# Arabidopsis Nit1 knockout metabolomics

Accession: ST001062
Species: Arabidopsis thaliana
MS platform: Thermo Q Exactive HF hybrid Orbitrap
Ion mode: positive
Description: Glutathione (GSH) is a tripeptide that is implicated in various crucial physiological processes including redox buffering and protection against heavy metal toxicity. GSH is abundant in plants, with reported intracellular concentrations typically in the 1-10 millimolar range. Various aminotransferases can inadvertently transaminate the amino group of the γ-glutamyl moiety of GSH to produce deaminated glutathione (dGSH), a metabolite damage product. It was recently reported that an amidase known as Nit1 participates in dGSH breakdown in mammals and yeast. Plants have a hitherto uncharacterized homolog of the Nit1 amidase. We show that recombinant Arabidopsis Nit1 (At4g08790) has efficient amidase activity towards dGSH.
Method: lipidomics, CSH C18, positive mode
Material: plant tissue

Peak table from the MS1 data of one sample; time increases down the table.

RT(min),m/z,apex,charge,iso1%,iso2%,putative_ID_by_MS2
6.27,679.6187,1.2e7,1,52,17,
6.30,885.5537,2.0e7,1,60,20,
6.30,697.6293,7.8e6,1,54,17,
6.31,784.6612,1.1e7,1,60,16,
6.31,575.5039,7.6e6,1,46,13,C37H67O4+
6.32,610.5414,1.9e8,1,40,10,
6.32,615.4964,5.6e7,1,41,8,
6.32,149.0235,2.3e7,-,-,-,C8H5O3+
6.32,313.2739,6.9e6,1,23,4,C19H37O3+
6.32,638.5734,6.1e6,1,42,9,
6.32,337.2739,5.1e6,1,24,2,C21H37O3+
6.38,641.5125,6.7e6,1,50,11,
6.40,636.5570,1.0e7,1,45,-,DG 36:3; C39H70O5 [M+NH4]+
6.40,149.0236,2.4e7,-,-,-,C8H5O3+
6.40,772.5863,7.4e6,1,47,14,
6.43,149.0235,2.4e7,-,-,-,C8H5O3+
6.43,442.4048,1.3e7,1,32,5,
6.43,580.5460,8.3e6,1,45,11,
6.48,893.5441,2.7e8,1,74,40,
6.48,149.0236,2.6e7,-,-,-,C8H5O3+
6.48,892.5364,1.8e7,-,-,-,
6.48,915.5256,6.3e6,1,75,-,
6.52,636.5572,1.2e7,1,46,10,DG 36:3; C39H70O5 [M+NH4]+
6.54,569.4354,5.7e6,-,-,-,C40H57O2+
6.60,149.0235,2.9e7,-,-,-,C8H5O3+
6.60,680.6206,8.1e6,1,44,11,C42H81NO5 [M+H]+
6.62,545.5090,1.1e7,1,46,10,
6.62,798.6021,5.1e6,-,-,-,PE 40:3; C45H84NO8P [M+H]+
6.67,149.0236,2.8e7,-,-,-,C8H5O3+
6.68,784.6615,4.4e7,1,57,17,
6.68,749.6243,3.7e7,1,58,17,C53H81O2+
6.68,789.6167,2.0e7,1,55,18,
6.73,548.5045,1.0e8,1,40,8,C35H66NO3+
6.73,149.0235,2.8e7,-,-,-,C8H5O3+
6.73,870.7042,7.8e6,1,63,17,
6.73,475.4149,7.3e6,1,36,6,
6.74,682.6356,7.2e6,1,43,11,C42H84NO5+
6.75,844.6885,4.4e7,1,54,16,C48H93NO10 [M+H]+
6.75,866.6703,2.0e7,1,51,15,C48H93NO10 [M+Na]+
6.76,869.5588,9.7e6,1,61,-,
6.83,758.2231,1.2e8,1,74,61,
6.83,149.0235,2.8e7,-,-,-,C8H5O3+
6.85,872.6381,6.6e6,1,56,16,
6.85,612.5570,6.0e6,1,38,11,DG 34:1; C37H70O5 [M+NH4]+
6.88,149.0236,2.5e7,-,-,-,C8H5O3+
6.94,149.0236,3.7e7,1,9,1,C8H5O3+
6.94,301.1414,6.2e6,1,19,-,
6.99,638.5730,1.2e7,1,42,10,DG 36:2; C39H72O5 [M+NH4]+
6.99,643.5284,1.1e7,1,40,9,
7.03,826.6335,6.8e6,1,51,16,PE 42:3; C47H88NO8P [M+H]+
7.06,800.6177,2.0e7,1,49,14,PE 40:2; C45H86NO8P [M+H]+
7.10,784.6611,8.9e6,1,57,17,
7.10,798.6410,5.7e6,1,59,-,
7.15,149.0236,3.0e7,-,-,-,C8H5O3+
7.15,747.6816,8.5e6,1,58,17,
7.15,805.6848,5.6e6,1,63,19,
7.19,470.4364,6.9e6,1,37,8,
7.21,787.6011,5.9e6,1,58,-,
7.22,782.6456,1.5e7,1,56,-,
7.22,747.6088,1.1e7,1,62,19,
7.22,893.5559,1.2e7,1,58,19,
7.25,871.5749,9.1e8,1,62,21,
7.25,217.8897,9.8e6,2,20,-,
7.25,826.6335,9.4e6,1,54,18,PE 42:3; C47H88NO8P [M+H]+
7.25,218.1402,6.1e6,-,-,-,
7.25,217.8965,6.0e6,2,18,-,
7.30,682.6353,1.2e7,1,46,10,C42H83NO5 [M+H]+
7.37,149.0235,3.0e7,-,-,-,C8H5O3+
7.38,747.6087,9.0e6,1,59,19,
7.38,508.5459,8.5e6,1,38,7,
7.39,894.7012,7.4e6,1,59,18,
7.40,872.7184,3.1e7,1,55,17,
7.43,832.2423,5.8e8,1,80,70,
7.43,854.6877,2.9e7,1,55,18,C53H92NO7+
7.43,893.5558,1.5e7,1,61,20,
7.43,619.5278,1.2e7,1,37,8,
7.43,208.0567,6.2e6,1,6,-,
7.43,208.3067,5.0e6,2,39,-,
7.43,871.5743,4.0e8,1,63,21,
7.43,614.5726,4.1e7,1,41,8,DG 34:0; C37H72O5 [M+NH4]+
7.43,579.5352,2.8e7,1,40,9,C37H71O4+
7.43,782.6456,9.1e6,1,59,-,
7.45,648.6085,7.3e7,1,50,12,
7.45,613.5714,9.4e6,-,-,-,
7.47,149.0235,2.6e7,-,-,-,C8H5O3+
7.54,149.0235,2.8e7,-,-,-,C8H5O3+
7.58,666.6405,9.0e6,1,47,-,C42H84NO4+
7.58,688.6227,5.8e6,1,45,10,
7.61,301.1414,7.6e6,1,17,2,
7.66,149.0236,2.9e7,-,-,-,C8H5O3+
7.69,768.6666,1.6e8,1,58,17,
7.69,828.6491,5.0e7,1,55,16,PE 42:2; C47H90NO8P [M+H]+
7.69,773.6212,7.4e6,1,59,17,
7.69,751.6397,6.7e6,1,50,16,C53H83O2+
7.69,850.6309,5.5e6,1,50,13,C47H90NNaO8P+
7.74,648.6089,4.9e7,1,50,12,
7.76,149.0236,2.8e7,-,-,-,C8H5O3+
7.78,149.0236,3.4e7,-,-,-,C8H5O3+
7.85,861.6591,1.0e7,1,62,18,
7.87,149.0236,3.0e7,-,-,-,C8H5O3+
7.87,856.7041,2.5e7,1,61,18,
7.87,668.6562,1.0e7,1,44,12,
7.90,149.0235,2.9e7,-,-,-,C8H5O3+
7.92,906.2614,7.9e8,1,87,79,
7.92,226.5610,8.1e6,1,11,-,
7.92,957.2724,7.5e6,1,77,67,
7.92,226.8110,7.3e6,1,5,-,
7.92,227.0605,6.6e6,2,29,-,
7.92,226.5683,4.9e6,-,-,-,
7.99,301.1413,8.0e6,1,19,3,
8.02,149.0235,3.2e7,-,-,-,C8H5O3+
8.04,536.5773,1.1e7,1,42,8,
8.06,643.6072,8.1e7,1,23,4,
8.06,814.6719,2.8e7,1,61,-,
8.06,625.5773,8.4e6,1,47,10,C39H77O5+
8.08,607.5666,1.2e8,1,43,9,C39H75O4+
8.08,642.6040,1.9e8,-,-,-,DG 36:0; C39H76O5 [M+NH4]+
8.08,647.5591,4.7e7,1,39,10,
8.08,341.3053,1.5e7,1,22,3,C21H41O3+
8.08,818.6879,7.7e6,1,50,16,C50H92NO7+
8.08,816.6784,5.0e6,-,-,-,
8.09,149.0235,3.0e7,-,-,-,C8H5O3+
8.17,301.1414,7.3e6,1,17,2,
8.21,694.6721,8.3e6,1,48,13,
8.28,832.7039,5.5e7,1,56,17,Sitoindoside I; C51H90O7 [M+NH4]+
8.28,397.3834,2.5e7,1,30,5,
8.28,856.6802,1.2e7,1,55,10,PE 44:2; C49H94NO8P [M+H]+
8.30,837.6590,9.8e6,1,60,16,
8.30,537.4449,7.4e7,1,36,8,
8.30,536.4382,4.9e7,-,-,-,
8.30,581.4360,8.2e6,1,40,12,C41H57O2+
8.30,535.4306,5.4e6,-,-,-,
8.34,716.6719,9.1e8,1,55,15,
8.34,681.6344,8.7e7,1,54,14,
8.34,698.6613,3.8e7,1,53,14,
8.34,179.1645,9.2e6,2,15,-,
8.34,179.1696,6.6e6,2,13,-,
8.34,477.4461,5.3e6,1,42,-,C35H57+
8.34,341.3207,5.3e6,1,28,-,C25H41+
8.34,179.4151,5.1e6,-,-,-,
8.34,721.6260,4.7e7,1,58,14,
8.38,149.0235,2.7e7,-,-,-,C8H5O3+
8.41,980.2802,6.8e8,1,96,90,
8.41,245.0654,7.4e6,-,-,-,
8.41,245.3154,6.9e6,1,6,-,
8.41,245.5649,6.6e6,2,30,-,
8.41,1031.2896,5.2e6,1,101,90,
8.46,941.6525,5.0e6,1,77,26,
8.49,864.6337,7.5e7,1,64,23,
8.49,886.6153,1.4e7,1,66,21,
8.52,812.6565,1.6e7,1,61,18,
8.52,890.7246,8.8e6,1,64,20,
8.52,817.6120,5.1e6,1,61,19,
8.53,149.0236,3.4e7,-,-,-,C8H5O3+
8.56,240.2689,5.2e6,1,16,-,C16H34N+
8.64,301.1413,7.1e6,-,-,-,
8.68,149.0236,3.3e7,-,-,-,C8H5O3+
8.71,768.6666,3.9e7,1,60,18,
8.71,773.6212,6.7e6,-,-,-,
8.71,751.6393,5.6e6,1,58,14,C53H83O2+
8.74,149.0236,3.4e7,1,9,-,C8H5O3+
8.77,654.6559,1.3e7,1,51,13,C45H84NO+
8.77,659.6113,5.0e6,1,50,13,
8.84,1054.2995,6.6e8,1,103,100,
8.84,263.8198,7.4e6,-,-,-,
8.84,264.0693,7.0e6,2,34,-,
8.84,263.5698,6.9e6,-,-,-,
8.84,1126.3725,5.1e6,1,43,44,
8.84,1055.4040,5.1e6,-,-,-,
8.84,1055.4313,5.0e6,1,84,61,
8.91,149.0235,3.1e7,-,-,-,C8H5O3+
8.93,892.7402,3.6e7,1,63,20,TG 54:8; C57H94O6 [M+NH4]+
8.93,897.6955,1.2e7,1,64,22,C57H94O6 [M+Na]+
9.01,301.1414,1.1e7,-,-,-,
9.02,149.0235,3.2e7,-,-,-,C8H5O3+
9.13,784.7345,3.1e8,1,61,19,
9.13,749.6968,2.3e7,1,66,17,
9.13,789.6889,2.1e7,1,57,17,
9.13,766.7235,1.0e7,1,60,-,
9.17,149.0235,3.8e7,-,-,-,C8H5O3+
9.17,994.3316,7.2e6,1,83,94,
9.23,125.3682,1.4e7,-,-,-,
9.23,301.1413,1.2e7,1,18,-,
9.24,125.5910,9.7e6,3,14,-,
9.24,125.4801,9.3e6,3,34,-,
9.25,1128.3181,6.5e8,1,108,110,
9.25,125.5881,2.6e7,3,18,-,
9.25,125.4772,2.5e7,3,13,-,
9.25,125.3660,2.3e7,3,27,-,
9.25,125.6991,1.7e7,-,-,-,
9.25,125.8100,9.7e6,-,-,-,
9.25,282.5736,8.1e6,2,41,-,
9.25,282.3240,7.7e6,-,-,-,
9.25,282.0741,7.3e6,-,-,-,
9.25,282.8234,5.3e6,2,30,-,
9.28,771.6054,2.1e7,1,57,19,
9.29,766.6506,3.1e8,1,58,17,
9.29,149.0235,2.7e7,-,-,-,C8H5O3+
9.29,749.6238,9.6e6,1,63,19,C53H81O2+
9.31,894.7557,2.4e7,1,65,21,
9.31,868.7401,5.8e6,-,-,-,TG 52:6; C55H94O6 [M+NH4]+
9.31,899.7113,5.1e6,1,66,20,
9.40,149.0236,4.2e7,1,8,-,C8H5O3+
9.40,301.1414,1.4e7,1,18,2,
9.53,149.0236,4.4e7,-,-,-,C8H5O3+
9.53,722.7187,2.5e7,1,53,15,C50H92NO+
9.56,1068.3504,6.2e6,1,100,103,
9.69,896.7714,8.2e6,1,69,-,TG 54:6; C57H98O6 [M+NH4]+
9.70,870.7558,9.4e6,1,62,20,
9.77,149.0235,4.8e7,1,8,-,C8H5O3+
9.81,149.0236,3.5e7,-,-,-,C8H5O3+
9.85,852.7971,1.8e7,1,70,21,
9.90,149.0236,3.6e7,-,-,-,C8H5O3+
9.91,690.6197,1.2e7,1,52,13,
9.91,395.3677,8.1e6,1,38,5,
9.91,1142.3695,7.0e6,1,110,105,
9.91,695.5751,6.4e6,1,50,11,
9.93,409.3834,1.9e7,1,32,5,C30H49+
9.93,704.6354,1.3e7,1,52,14,C48H82NO2+
9.93,709.5907,1.1e7,1,51,14,
10.02,149.0235,3.5e7,-,-,-,C8H5O3+
10.05,872.7712,7.1e6,1,64,19,
10.08,149.0235,4.3e7,-,-,-,C8H5O3+
10.08,834.7135,6.7e6,1,63,19,
10.08,704.6353,6.0e6,1,51,14,C48H82NO2+
10.08,409.3833,5.5e6,1,34,4,C30H49+
10.11,423.3990,1.4e7,1,34,6,C31H51+
10.11,718.6510,1.1e7,1,54,17,C49H84NO2+
10.11,678.6196,1.1e7,1,49,13,
10.11,383.3677,7.8e6,1,30,5,C28H47+
10.12,723.6063,7.1e6,1,53,14,
10.13,149.0235,3.7e7,-,-,-,C8H5O3+
10.17,149.0236,3.7e7,-,-,-,C8H5O3+
10.32,692.6354,9.0e7,1,51,14,C47H82NO2+
10.32,397.3833,6.9e7,1,32,5,
10.32,697.5904,2.8e7,1,48,-,
10.32,840.7603,7.0e6,1,57,24,
10.33,395.3677,8.7e6,1,34,-,
10.36,409.3833,2.4e7,1,35,6,C30H49+
10.36,706.6507,1.0e7,1,58,16,C48H84NO2+
10.36,711.6062,5.9e6,1,57,14,
10.38,149.0235,4.0e7,1,9,-,C8H5O3+
10.41,149.0236,4.9e7,-,-,-,C8H5O3+
10.46,301.1414,1.4e7,1,18,2,
10.49,409.3834,5.8e6,1,32,4,C30H49+
10.53,423.3990,9.2e6,1,31,6,C31H51+
10.53,383.3677,5.7e6,1,33,4,C28H47+
10.59,149.0236,3.7e7,1,9,-,C8H5O3+
10.62,149.0235,4.1e7,1,10,-,C8H5O3+
10.66,842.7762,7.3e6,1,63,22,
10.71,397.3834,1.0e8,1,32,5,
10.71,694.6511,6.9e7,1,50,13,C47H80O2 [M+NH4]+
10.71,699.6062,2.3e7,1,52,14,
10.73,545.5090,8.2e6,1,43,10,
10.76,149.0236,4.7e7,1,9,-,C8H5O3+
10.86,149.0235,3.8e7,-,-,-,C8H5O3+
10.96,869.8342,2.2e7,1,60,18,
10.96,874.7893,8.3e6,1,58,19,
10.99,149.0236,4.4e7,-,-,-,C8H5O3+
11.05,545.5090,8.3e6,1,44,-,
11.05,818.7764,7.6e6,-,-,-,
11.13,149.0236,4.3e7,-,-,-,C8H5O3+
11.14,545.5091,1.0e7,1,45,10,
11.23,149.0236,4.4e7,-,-,-,C8H5O3+
11.30,367.3365,7.1e6,1,32,4,
11.35,149.0236,4.8e7,-,-,-,C8H5O3+
11.35,301.1415,1.4e7,-,-,-,
11.40,149.0236,4.4e7,-,-,-,C8H5O3+
11.44,149.0236,4.6e7,-,-,-,C8H5O3+
11.48,976.8861,1.2e7,1,79,28,
11.54,149.0236,4.5e7,-,-,-,C8H5O3+
11.58,149.0236,4.4e7,1,9,-,C8H5O3+
11.60,158.0272,1.5e7,-,-,-,
11.61,149.0236,4.3e7,-,-,-,C8H5O3+
11.68,369.3521,7.6e8,1,30,4,C27H45+
11.68,724.6981,2.9e8,1,55,15,CE 22:1; C49H86O2 [M+NH4]+
11.68,729.6529,2.0e7,1,60,14,
11.68,1076.0157,9.7e6,1,79,32,
11.75,149.0235,4.3e7,-,-,-,C8H5O3+
11.78,149.0235,6.1e7,1,9,-,C8H5O3+
11.78,978.9020,2.2e7,1,73,26,
11.87,149.0235,6.5e7,1,8,-,C8H5O3+
11.88,301.1414,1.2e7,1,17,2,
11.90,1044.9485,6.5e6,1,85,32,
11.97,954.9013,1.5e7,1,72,26,
12.01,149.0235,5.5e7,1,9,-,C8H5O3+
12.02,1054.7988,1.0e7,2,156,-,
12.02,1046.9645,9.1e6,1,77,34,
12.06,1091.8082,1.0e7,2,153,-,
12.09,149.0235,5.2e7,-,-,-,C8H5O3+
12.09,1128.3172,7.9e6,2,201,-,
12.09,942.9012,5.6e6,1,74,29,
12.11,1165.3266,7.8e6,2,213,-,
12.26,149.0235,5.2e7,1,9,-,C8H5O3+
12.36,478.3897,5.3e6,-,-,-,C29H52NO4+
12.37,369.3520,7.5e7,1,30,4,C27H45+
12.37,1045.0059,2.1e7,1,77,33,
12.37,1027.9792,4.9e6,1,82,28,
12.39,149.0235,6.6e7,1,9,-,C8H5O3+
12.46,149.0235,7.1e7,-,-,-,C8H5O3+
12.52,279.1594,1.4e8,1,18,2,
12.52,149.0235,9.6e7,-,-,-,C8H5O3+
12.52,391.2847,2.6e7,1,28,4,
12.52,205.0862,2.4e7,1,14,-,C12H13O3+
12.52,366.2643,1.2e7,1,22,3,C21H36NO4+
12.58,150.0268,7.9e6,-,-,-,
12.67,130.1592,5.0e7,1,9,-,C8H20N+
12.68,228.1053,6.8e6,1,11,-,C11H18NO2S+
12.69,301.1414,1.8e7,1,18,2,
12.71,226.9518,8.0e6,1,3,-,
12.72,186.0584,4.2e7,1,7,3,
12.83,158.0273,9.6e6,-,-,-,
